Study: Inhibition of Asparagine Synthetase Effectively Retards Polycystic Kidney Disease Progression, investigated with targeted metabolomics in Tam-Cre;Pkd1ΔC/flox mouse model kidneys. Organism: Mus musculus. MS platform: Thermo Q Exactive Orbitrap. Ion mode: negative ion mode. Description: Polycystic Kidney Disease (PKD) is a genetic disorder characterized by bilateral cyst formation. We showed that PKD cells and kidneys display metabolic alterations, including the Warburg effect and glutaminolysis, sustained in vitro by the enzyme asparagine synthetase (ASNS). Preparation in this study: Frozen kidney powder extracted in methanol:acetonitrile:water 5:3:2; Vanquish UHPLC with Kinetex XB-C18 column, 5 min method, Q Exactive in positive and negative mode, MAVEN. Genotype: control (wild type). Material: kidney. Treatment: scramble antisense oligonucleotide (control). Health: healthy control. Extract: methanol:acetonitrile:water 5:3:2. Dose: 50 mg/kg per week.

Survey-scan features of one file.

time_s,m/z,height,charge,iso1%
111,185.082,1.4e5,-,-
111,489.238,1.3e5,-,-
111,93.001,1.2e5,-,-
111,416.980,1.1e5,-,-
111,241.108,1.1e5,-,-
111,434.991,1.1e5,-,-
111,351.185,9.9e4,-,-
111,377.076,8.9e4,-,-
111,375.166,6.4e4,-,-
111,194.906,2.4e5,-,-
111,377.022,2.1e5,1,19
111,362.970,1.7e5,-,-
111,325.148,1.5e5,-,-
111,313.148,1.3e5,-,-
111,223.101,1.2e5,-,-
111,355.029,8.7e4,-,-
111,527.175,8.1e4,-,-
111,278.051,8.0e4,-,-
111,302.073,6.2e5,-,-
111,449.150,3.6e5,1,16
111,321.211,2.1e5,1,29
111,344.153,1.9e5,-,-
111,345.155,1.2e5,-,-
111,307.065,1.1e5,-,-
111,663.291,7.2e4,-,-
111,319.140,6.3e4,-,-
111,313.129,5.1e5,1,16
111,333.111,3.4e5,-,-
111,359.135,2.3e5,-,-
111,331.141,1.9e5,-,-
111,276.054,1.6e5,-,-
111,373.150,1.5e5,-,-
111,273.153,1.4e5,-,-
111,401.218,1.3e5,-,-
111,335.108,1.2e5,-,-
111,349.106,1.1e5,-,-
111,199.098,9.6e4,-,-
111,163.061,8.3e4,-,-
111,376.125,7.7e4,-,-
111,539.681,7.7e4,-,-
111,367.032,7.5e4,-,-
111,389.218,6.6e4,-,-
111,383.010,6.4e4,-,-
112,443.141,7.1e5,1,18
112,127.001,6.4e5,-,-
112,117.929,6.1e5,-,-
112,221.067,6.0e5,1,8
112,283.111,1.5e5,-,-
112,259.155,1.2e5,-,-
112,257.103,1.1e5,-,-
112,146.966,8.3e4,-,-
112,286.083,7.6e5,1,22
112,300.098,7.0e5,1,25
112,301.158,3.9e5,-,-
112,267.073,2.6e5,-,-
112,352.188,2.2e5,-,-
112,366.203,1.9e5,-,-
112,317.161,1.4e5,-,-
112,369.178,1.4e5,-,-
112,251.114,1.3e5,-,-
112,333.155,1.2e5,-,-
112,281.088,1.2e5,-,-
112,341.000,1.1e5,-,-
112,335.226,1.1e5,-,-
112,342.159,9.3e4,-,-
112,261.026,8.2e4,-,-
112,337.009,8.2e4,-,-
112,321.155,7.9e4,-,-
112,273.171,7.8e4,-,-
112,319.195,7.2e4,-,-
112,222.067,6.9e4,-,-
112,381.048,6.5e4,-,-
112,303.073,6.2e4,-,-
112,112.986,5.6e5,-,-
112,412.966,2.9e5,-,-
112,327.164,2.4e5,-,-
112,339.163,2.0e5,-,-
112,326.122,1.8e5,-,-
112,242.122,1.4e5,-,-
112,375.202,8.0e4,-,-
113,160.936,5.4e5,-,-
113,237.117,2.2e5,-,-
113,368.977,1.6e5,-,-
113,321.081,1.1e5,-,-
113,589.338,9.5e4,-,-
113,267.160,8.5e4,-,-
113,143.108,6.9e4,-,-
113,591.354,6.4e5,1,30
113,121.030,5.8e5,-,-
113,392.211,3.1e5,-,-
113,485.682,2.7e5,-,-
113,340.002,2.5e5,-,-
113,230.122,1.8e5,-,-
113,473.682,1.7e5,-,-
113,287.169,1.6e5,-,-
113,303.181,8.3e4,-,-
113,161.936,7.6e4,-,-
113,146.025,3.6e5,-,-
113,515.681,2.0e5,2,71
113,305.032,1.9e5,-,-
113,300.164,9.7e4,-,-
113,355.195,9.3e4,-,-
113,256.846,6.8e4,-,-
113,318.175,6.6e4,-,-
113,293.143,5.4e5,-,-
113,295.137,2.6e5,1,18
113,159.939,1.4e5,-,-
113,379.216,8.0e4,-,-
114,285.117,6.2e5,1,16
114,161.100,5.0e5,-,-
114,263.169,2.9e5,-,-
114,265.130,2.8e5,-,-
114,211.134,2.1e5,-,-
114,341.179,1.7e5,-,-
114,515.253,1.1e5,-,-
114,297.065,8.9e4,-,-
114,573.292,8.1e4,-,-
114,221.129,7.8e4,-,-
114,393.214,7.4e4,-,-
114,347.171,6.6e4,-,-
114,371.171,6.2e4,-,-
114,255.010,2.7e5,-,-
114,201.113,2.0e5,-,-
114,240.994,1.9e5,-,-
114,135.045,1.9e5,-,-
114,461.682,1.6e5,-,-
114,353.179,1.2e5,-,-
114,419.151,1.1e5,-,-
114,255.160,8.8e4,-,-
114,315.181,7.2e5,-,-
114,185.118,4.4e5,-,-
114,436.283,3.7e5,1,23
114,283.137,2.5e5,-,-
114,201.150,2.3e5,-,-
114,482.261,2.0e5,-,-
114,310.164,1.6e5,-,-
114,342.101,1.4e5,-,-
114,304.213,1.3e5,-,-
114,153.092,1.3e5,-,-
114,403.234,1.2e5,-,-
114,356.190,1.2e5,-,-
114,290.197,1.2e5,-,-
114,373.187,1.1e5,-,-
114,343.158,1.1e5,-,-
114,401.182,6.5e4,-,-
114,418.227,3.3e5,1,27
114,241.145,2.3e5,-,-
114,474.690,2.0e5,-,-
114,354.174,1.8e5,-,-
114,315.145,1.4e5,-,-
114,271.155,1.4e5,-,-
114,253.093,1.3e5,-,-
114,387.202,1.3e5,-,-
114,311.132,1.3e5,-,-
114,301.184,1.1e5,-,-
114,385.229,1.0e5,-,-
114,315.175,1.0e5,-,-
114,636.261,9.6e4,-,-
114,305.161,8.8e4,-,-
114,504.310,8.3e4,-,-
114,205.107,7.8e4,-,-
114,278.153,7.7e4,-,-
114,299.113,7.1e4,-,-
114,363.221,7.0e4,-,-
114,311.186,7.0e4,-,-
114,213.056,6.4e4,-,-
115,345.172,7.7e5,1,18
115,520.368,3.1e5,-,-
115,246.153,2.7e5,-,-
115,534.984,2.5e5,-,-
115,406.227,2.2e5,-,-
115,329.234,1.9e5,-,-
115,796.517,1.7e5,-,-
115,313.115,1.2e5,-,-
115,506.989,1.1e5,-,-
115,160.038,1.1e5,-,-
115,417.102,1.0e5,-,-
115,309.171,1.0e5,-,-
115,358.206,9.9e4,-,-
115,577.236,9.5e4,-,-
115,357.174,9.1e4,-,-
115,554.302,7.2e4,-,-
115,341.160,6.8e4,-,-
115,165.041,7.3e5,-,-
115,309.153,3.9e5,1,19
115,577.358,3.7e5,1,23
115,661.366,3.7e5,1,50
115,69.296,3.1e5,-,-
115,577.135,2.5e5,1,47
115,515.290,1.5e5,-,-
115,685.457,1.3e5,-,-
115,155.071,1.3e5,-,-
115,326.180,1.2e5,-,-
115,362.162,1.1e5,-,-
115,607.480,1.0e5,-,-
115,540.331,9.4e4,-,-
115,144.045,9.3e4,-,-
115,99.045,9.0e4,-,-
115,238.098,8.8e4,-,-
115,69.296,8.4e4,-,-
115,371.207,7.0e4,-,-
115,225.062,2.1e5,-,-
115,79.958,2.1e5,-,-
115,375.115,1.4e5,-,-
115,392.977,1.1e5,-,-
115,166.040,9.0e4,-,-
115,284.103,6.3e4,-,-
115,207.109,6.3e4,-,-
116,595.289,4.4e5,1,31
116,359.066,4.1e5,-,-
116,575.345,3.1e5,-,-
116,568.268,2.5e5,-,-
116,68.810,2.4e5,-,-
116,307.159,2.2e5,-,-
116,719.214,2.1e5,-,-
116,526.351,1.9e5,-,-
116,520.268,1.6e5,-,-
116,301.129,1.4e5,-,-
116,327.145,8.6e4,-,-
116,664.419,7.2e4,-,-
116,597.327,6.8e4,-,-
116,543.340,5.4e5,-,-
116,266.148,5.0e5,-,-
116,129.092,4.7e5,-,-
116,531.303,3.9e5,-,-
116,397.078,3.5e5,-,-
116,414.232,3.0e5,1,39
116,540.367,2.5e5,1,30
116,573.343,2.3e5,-,-
116,66.287,2.1e5,-,-
116,479.301,2.0e5,-,-
116,649.330,1.6e5,1,43
116,359.171,1.2e5,-,-
116,96.959,1.0e5,-,-
116,531.285,9.4e4,-,-
116,234.820,8.8e4,-,-
116,254.176,8.4e4,-,-
116,316.779,7.9e4,-,-
116,245.103,6.7e4,-,-
116,216.854,4.5e5,-,-
116,587.307,3.1e5,-,-
116,239.067,2.9e5,-,-
116,249.150,2.9e5,-,-
116,444.243,2.4e5,1,42
116,429.249,1.2e5,-,-
116,432.243,1.1e5,-,-
116,183.012,1.1e5,-,-
116,343.176,7.1e4,-,-
116,156.991,7.0e4,-,-
116,569.392,7.3e5,1,23
116,79.957,7.2e5,-,-
116,182.989,2.0e5,-,-
116,589.360,1.7e5,-,-
116,569.366,1.6e5,-,-
116,604.362,8.3e4,-,-
116,239.093,8.0e4,-,-
116,202.076,6.9e4,-,-
117,359.187,4.6e5,1,19
117,321.174,4.1e5,-,-
117,621.305,3.9e5,1,35
117,373.203,2.6e5,-,-
117,209.155,2.0e5,-,-
117,389.131,1.4e5,-,-
117,529.305,1.1e5,-,-
117,303.200,6.0e5,1,25
117,323.169,4.1e5,1,25
117,208.109,2.6e5,-,-
117,621.496,1.8e5,-,-
117,270.208,1.4e5,-,-
117,287.186,1.4e5,-,-
117,217.854,1.3e5,-,-
117,625.358,1.3e5,-,-
117,592.306,1.2e5,-,-
117,101.061,9.0e4,-,-
117,597.405,8.6e4,-,-
117,66.010,8.2e4,-,-
117,582.378,7.2e5,1,31
117,496.268,7.2e5,1,24
117,603.376,5.9e5,1,35
117,411.094,5.6e5,1,20
117,283.104,5.3e5,1,11
117,568.362,5.1e5,-,-
117,675.382,4.4e5,-,-
117,328.195,2.8e5,-,-
117,379.156,2.6e5,-,-
117,183.012,2.1e5,-,-
117,655.198,2.0e5,-,-
117,623.345,1.8e5,-,-
117,389.189,1.7e5,-,-
117,407.244,1.6e5,-,-
117,607.198,1.3e5,-,-
117,405.228,1.3e5,-,-
117,209.103,1.2e5,-,-
117,295.086,1.2e5,-,-
117,345.192,9.5e4,-,-
117,641.091,9.1e4,-,-
117,94.981,6.6e4,-,-
117,282.153,6.5e4,-,-
117,597.305,5.7e5,1,25
117,462.299,4.0e5,1,28
117,531.273,4.0e5,1,44
117,297.120,3.7e5,-,-
117,528.273,2.2e5,-,-
117,552.273,1.6e5,-,-
117,699.472,1.5e5,-,-
117,800.545,8.4e4,-,-
118,398.237,4.2e5,1,25
118,522.284,3.2e5,-,-
118,386.237,2.9e5,-,-
118,597.423,2.8e5,-,-
118,617.392,2.8e5,-,-
118,317.215,2.4e5,-,-
118,237.098,6.7e5,1,13
118,410.237,5.1e5,-,-
118,329.197,3.4e5,1,20
118,329.176,2.8e5,-,-
118,611.438,2.8e5,-,-
118,689.398,2.5e5,1,32
118,306.201,2.1e5,-,-
118,369.220,1.7e5,-,-
118,76.304,1.4e5,-,-
118,399.202,1.3e5,-,-
118,287.151,1.3e5,-,-
118,385.187,7.2e4,-,-
118,114.020,6.9e4,-,-
118,408.221,6.6e5,1,24
118,337.184,3.3e5,-,-
118,631.407,3.1e5,1,25
118,354.211,2.8e5,-,-
118,434.258,2.6e5,-,-
118,256.192,1.6e5,-,-
118,366.218,1.2e5,-,-
118,713.488,1.2e5,-,-
118,533.288,1.1e5,-,-
118,345.155,7.4e4,-,-
118,580.268,2.2e5,-,-
118,557.288,1.8e5,-,-
118,332.174,1.5e5,2,54
118,850.560,1.3e5,-,-
118,169.087,1.2e5,-,-
118,259.157,7.5e4,-,-
118,149.061,6.5e4,-,-
119,362.237,6.0e5,-,-
119,425.110,5.1e5,-,-
119,556.268,5.0e5,1,26
119,483.273,4.6e5,1,24
119,323.190,2.9e5,-,-
119,393.104,2.4e5,-,-
119,177.092,2.3e5,-,-
119,651.376,1.7e5,-,-
119,393.172,1.7e5,-,-
119,311.186,1.7e5,-,-
119,183.013,1.5e5,-,-
119,201.150,1.4e5,-,-
119,407.187,1.4e5,-,-
119,656.193,9.5e4,-,-
119,733.457,7.9e4,-,-
119,287.223,7.0e4,-,-
119,371.171,7.0e4,-,-
119,272.169,4.8e5,1,15
119,374.201,4.3e5,1,28
119,828.577,2.9e5,1,47
119,277.145,2.9e5,-,-
119,161.914,1.5e5,-,-
119,760.492,1.1e5,-,-
119,168.030,9.9e4,-,-
119,387.219,9.5e4,-,-
119,609.214,8.9e4,-,-
119,343.176,8.2e4,-,-
119,466.294,7.3e4,-,-
119,713.352,2.9e5,1,44
119,313.144,2.1e5,-,-
119,151.149,1.7e5,-,-
119,208.105,1.5e5,-,-
119,401.182,1.1e5,-,-
119,329.233,1.1e5,-,-
119,355.213,7.6e4,-,-
119,474.344,6.9e4,-,-
119,269.212,6.9e4,-,-
119,371.207,6.8e4,-,-
120,307.191,7.1e5,1,22
120,485.279,7.0e5,1,21
120,485.249,4.7e5,2,38
120,529.305,3.6e5,-,-
120,299.186,2.2e5,-,-
120,205.160,1.6e5,-,-
120,419.157,1.6e5,-,-
120,255.160,1.5e5,-,-
120,349.206,1.3e5,-,-
120,380.226,1.2e5,-,-
120,748.569,1.0e5,-,-
120,445.296,9.3e4,-,-
120,415.197,7.4e4,-,-
120,800.545,7.4e4,-,-
120,355.176,6.3e4,-,-
120,409.236,5.3e5,-,-
120,388.253,5.2e5,1,24
120,400.216,3.2e5,1,37
120,638.331,2.8e5,1,40
120,573.330,2.4e5,1,34
